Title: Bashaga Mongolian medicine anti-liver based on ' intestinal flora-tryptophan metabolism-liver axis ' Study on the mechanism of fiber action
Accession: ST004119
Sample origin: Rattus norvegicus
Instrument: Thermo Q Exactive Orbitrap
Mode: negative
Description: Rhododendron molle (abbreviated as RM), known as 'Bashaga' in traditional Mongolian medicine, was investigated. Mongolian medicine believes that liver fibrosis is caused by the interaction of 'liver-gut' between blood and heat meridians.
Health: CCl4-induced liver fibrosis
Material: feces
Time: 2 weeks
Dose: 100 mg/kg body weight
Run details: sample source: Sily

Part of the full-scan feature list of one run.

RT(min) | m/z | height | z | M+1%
5.94 | 307.1911 | 4.0e5 | - | -
5.94 | 568.2970 | 3.3e5 | - | -
5.94 | 510.3253 | 3.1e5 | - | -
5.94 | 365.2329 | 2.8e5 | - | -
5.94 | 803.5417 | 2.1e5 | 1 | 64
5.94 | 377.2333 | 1.9e5 | - | -
5.94 | 562.3009 | 1.8e5 | - | -
5.94 | 494.3962 | 1.4e5 | - | -
5.94 | 645.2348 | 1.3e5 | - | -
5.94 | 577.2067 | 5.1e4 | - | -
5.98 | 221.1539 | 5.7e5 | - | -
5.98 | 447.2282 | 4.1e5 | - | -
5.98 | 519.2270 | 3.4e5 | - | -
5.98 | 797.5560 | 2.9e5 | - | -
5.98 | 451.2157 | 2.6e5 | - | -
5.98 | 922.4518 | 2.4e5 | - | -
5.98 | 525.2441 | 2.3e5 | - | -
5.98 | 552.1073 | 2.3e5 | - | -
5.98 | 475.3432 | 2.0e5 | 1 | 28
5.98 | 861.5862 | 1.9e5 | 1 | 43
5.98 | 406.2675 | 1.9e5 | - | -
5.98 | 489.1941 | 1.9e5 | - | -
5.98 | 542.2341 | 1.5e5 | - | -
5.98 | 533.2040 | 1.3e5 | - | -
5.98 | 539.1954 | 7.2e4 | - | -
5.98 | 417.2642 | 6.6e4 | - | -
5.98 | 492.3047 | 5.1e4 | - | -
6.01 | 463.3427 | 4.9e5 | 1 | 40
6.01 | 879.4696 | 4.5e5 | 1 | 61
6.01 | 513.3429 | 3.8e5 | - | -
6.01 | 801.5267 | 3.6e5 | 1 | 65
6.01 | 550.1107 | 2.8e5 | - | -
6.01 | 578.1814 | 2.6e5 | 1 | 19
6.01 | 555.3525 | 2.1e5 | - | -
6.01 | 525.1707 | 2.1e5 | - | -
6.01 | 839.6016 | 1.8e5 | - | -
6.01 | 279.1599 | 1.7e5 | - | -
6.01 | 484.3019 | 1.5e5 | - | -
6.01 | 517.1389 | 1.1e5 | - | -
6.01 | 531.3315 | 1.1e5 | - | -
6.01 | 251.2012 | 1.1e5 | - | -
6.01 | 102.8269 | 9.6e4 | - | -
6.05 | 311.2225 | 6.3e5 | 1 | 23
6.05 | 569.1794 | 5.8e5 | 1 | 30
6.05 | 542.1604 | 5.2e5 | - | -
6.05 | 552.1886 | 3.4e5 | 1 | 47
6.05 | 560.3081 | 3.0e5 | - | -
6.05 | 540.3062 | 2.3e5 | - | -
6.05 | 544.1576 | 1.9e5 | - | -
6.05 | 603.1867 | 1.9e5 | - | -
6.05 | 512.3221 | 1.7e5 | - | -
6.05 | 379.2154 | 1.4e5 | - | -
6.05 | 545.2782 | 1.2e5 | - | -
6.05 | 505.2629 | 1.2e5 | - | -
6.05 | 471.2419 | 1.1e5 | - | -
6.05 | 451.3326 | 9.6e4 | - | -
6.05 | 853.6174 | 9.5e4 | - | -
6.05 | 507.2780 | 9.4e4 | - | -
6.05 | 441.2856 | 8.8e4 | - | -
6.05 | 225.1490 | 3.9e4 | - | -
6.08 | 443.2468 | 2.3e5 | - | -
6.08 | 551.3586 | 7.7e4 | - | -
6.08 | 526.2915 | 5.5e4 | - | -
6.12 | 570.3040 | 5.5e5 | 1 | 27
6.12 | 638.2178 | 3.5e5 | - | -
6.12 | 665.2368 | 3.1e5 | - | -
6.12 | 462.3207 | 2.9e5 | 1 | 25
6.12 | 531.2987 | 2.7e5 | - | -
6.12 | 443.3160 | 2.0e5 | - | -
6.12 | 490.3250 | 1.8e5 | - | -
6.12 | 213.9159 | 1.8e5 | - | -
6.12 | 611.1984 | 1.6e5 | - | -
6.12 | 207.9178 | 1.6e5 | - | -
6.12 | 643.3223 | 1.5e5 | - | -
6.12 | 163.9276 | 1.1e5 | - | -
6.12 | 490.3527 | 9.6e4 | - | -
6.12 | 325.1648 | 9.5e4 | - | -
6.15 | 393.1944 | 2.0e5 | - | -
6.15 | 501.2859 | 1.7e5 | - | -
6.15 | 545.3142 | 1.4e5 | - | -
6.15 | 387.1847 | 9.5e4 | - | -
6.15 | 447.2755 | 8.3e4 | - | -
6.19 | 883.5010 | 3.8e5 | 1 | 53
6.19 | 449.2435 | 3.5e5 | - | -
6.19 | 521.2416 | 2.6e5 | - | -
6.19 | 361.2054 | 2.5e5 | - | -
6.19 | 277.1805 | 2.1e5 | - | -
6.19 | 544.2503 | 1.7e5 | - | -
6.19 | 216.0125 | 1.4e5 | - | -
6.19 | 171.0189 | 1.2e5 | - | -
6.19 | 509.2571 | 1.0e5 | - | -
6.19 | 570.3645 | 9.6e4 | - | -
6.19 | 458.2991 | 9.1e4 | - | -
6.19 | 421.2260 | 8.5e4 | - | -
6.23 | 537.2155 | 4.1e5 | 1 | 34
6.23 | 483.3109 | 1.9e5 | - | -
6.23 | 502.3536 | 1.7e5 | - | -
6.23 | 401.2335 | 1.5e5 | - | -
6.23 | 159.8775 | 1.3e5 | - | -
6.23 | 467.3010 | 1.1e5 | - | -
6.23 | 530.2868 | 9.4e4 | - | -
6.26 | 851.6381 | 6.5e5 | - | -
6.26 | 841.6176 | 5.6e5 | 1 | 60
6.26 | 371.1530 | 4.3e5 | - | -
6.26 | 351.1845 | 4.1e5 | - | -
6.26 | 863.6017 | 3.9e5 | 1 | 75
6.26 | 544.1769 | 3.9e5 | 1 | 23
6.26 | 517.1564 | 3.8e5 | - | -
6.26 | 626.2177 | 3.8e5 | - | -
6.26 | 551.2676 | 3.2e5 | - | -
6.26 | 481.1810 | 3.2e5 | - | -
6.26 | 843.6324 | 3.2e5 | - | -
6.26 | 510.3251 | 2.9e5 | - | -
6.26 | 598.1913 | 2.8e5 | - | -
6.26 | 599.1971 | 2.5e5 | - | -
6.26 | 514.3381 | 2.3e5 | - | -
6.26 | 401.1996 | 2.2e5 | - | -
6.26 | 573.2503 | 2.1e5 | - | -
6.26 | 667.4760 | 2.1e5 | - | -
6.26 | 565.2830 | 1.9e5 | - | -
6.26 | 519.1541 | 1.8e5 | - | -
6.26 | 126.8796 | 1.8e5 | - | -
6.26 | 523.2729 | 1.6e5 | - | -
6.26 | 489.2144 | 1.5e5 | - | -
6.26 | 425.1999 | 1.4e5 | - | -
6.26 | 153.8988 | 1.3e5 | - | -
6.26 | 379.2488 | 1.2e5 | - | -
6.26 | 637.1400 | 1.1e5 | - | -
6.26 | 357.2642 | 6.6e4 | - | -
6.26 | 128.8767 | 5.1e4 | - | -
6.26 | 155.8958 | 4.6e4 | - | -
6.30 | 417.2280 | 5.5e5 | - | -
6.30 | 508.2000 | 4.7e5 | 1 | 29
6.30 | 483.2777 | 3.9e5 | - | -
6.30 | 552.1265 | 3.9e5 | 1 | 39
6.30 | 836.4863 | 3.6e5 | - | -
6.30 | 391.3193 | 3.4e5 | - | -
6.30 | 473.2913 | 3.4e5 | - | -
6.30 | 549.2882 | 3.3e5 | - | -
6.30 | 391.0768 | 3.1e5 | - | -
6.30 | 516.1497 | 2.9e5 | - | -
6.30 | 480.2231 | 2.9e5 | - | -
6.30 | 563.2671 | 2.9e5 | - | -
6.30 | 423.1866 | 2.9e5 | - | -
6.30 | 527.2595 | 2.5e5 | - | -
6.30 | 403.2483 | 2.1e5 | - | -
6.30 | 867.5276 | 2.0e5 | - | -
6.30 | 571.1951 | 2.0e5 | 1 | 47
6.30 | 391.4881 | 1.9e5 | - | -
6.30 | 404.2477 | 1.9e5 | - | -
6.30 | 345.2097 | 1.9e5 | - | -
6.30 | 499.2727 | 1.9e5 | - | -
6.30 | 821.5323 | 1.8e5 | - | -
6.30 | 639.4468 | 1.8e5 | - | -
6.30 | 532.2128 | 1.7e5 | 1 | 53
6.30 | 570.3272 | 1.6e5 | - | -
6.30 | 636.1655 | 1.2e5 | - | -
6.30 | 483.1779 | 5.2e4 | - | -
6.30 | 535.3086 | 4.8e4 | - | -
6.33 | 555.3304 | 4.1e5 | - | -
6.33 | 523.3089 | 3.8e5 | 1 | 33
6.33 | 559.1965 | 2.2e5 | - | -
6.33 | 391.1618 | 2.1e5 | - | -
6.33 | 287.2224 | 1.9e5 | - | -
6.33 | 136.8619 | 1.4e5 | - | -
6.33 | 243.1962 | 1.3e5 | - | -
6.33 | 653.3714 | 1.3e5 | - | -
6.33 | 181.0707 | 1.1e5 | - | -
6.33 | 518.1462 | 9.9e4 | - | -
6.33 | 556.1201 | 9.9e4 | - | -
6.33 | 211.1332 | 9.8e4 | - | -
6.37 | 455.3163 | 6.6e5 | 1 | 30
6.37 | 431.3163 | 4.3e5 | 1 | 36
6.37 | 567.2630 | 1.9e5 | - | -
6.37 | 480.3408 | 1.1e5 | - | -
6.37 | 337.2382 | 7.9e4 | - | -
6.37 | 225.1489 | 6.3e4 | - | -
6.37 | 146.0235 | 5.1e4 | - | -
6.40 | 570.3042 | 4.1e5 | - | -
6.40 | 500.3100 | 3.1e5 | - | -
6.40 | 471.3436 | 1.7e5 | - | -
6.40 | 433.2953 | 1.4e5 | - | -
6.40 | 445.2569 | 1.2e5 | - | -
6.40 | 431.1833 | 1.1e5 | - | -
6.40 | 665.2363 | 1.1e5 | - | -
6.40 | 626.3321 | 7.1e4 | - | -
6.40 | 295.1911 | 6.2e4 | - | -
6.40 | 480.3777 | 5.9e4 | - | -
6.44 | 407.3275 | 5.7e5 | - | -
6.44 | 164.8350 | 5.3e5 | - | -
6.44 | 765.5240 | 5.1e5 | 1 | 48
6.44 | 551.3042 | 4.3e5 | 1 | 26
6.44 | 521.3479 | 3.8e5 | 1 | 28
6.44 | 779.5452 | 3.5e5 | - | -
6.44 | 191.8542 | 3.5e5 | - | -
6.44 | 145.8610 | 3.1e5 | - | -
6.44 | 457.2571 | 2.9e5 | - | -
6.44 | 462.3308 | 2.5e5 | - | -
6.44 | 643.3222 | 2.3e5 | - | -
6.44 | 507.2781 | 2.2e5 | - | -
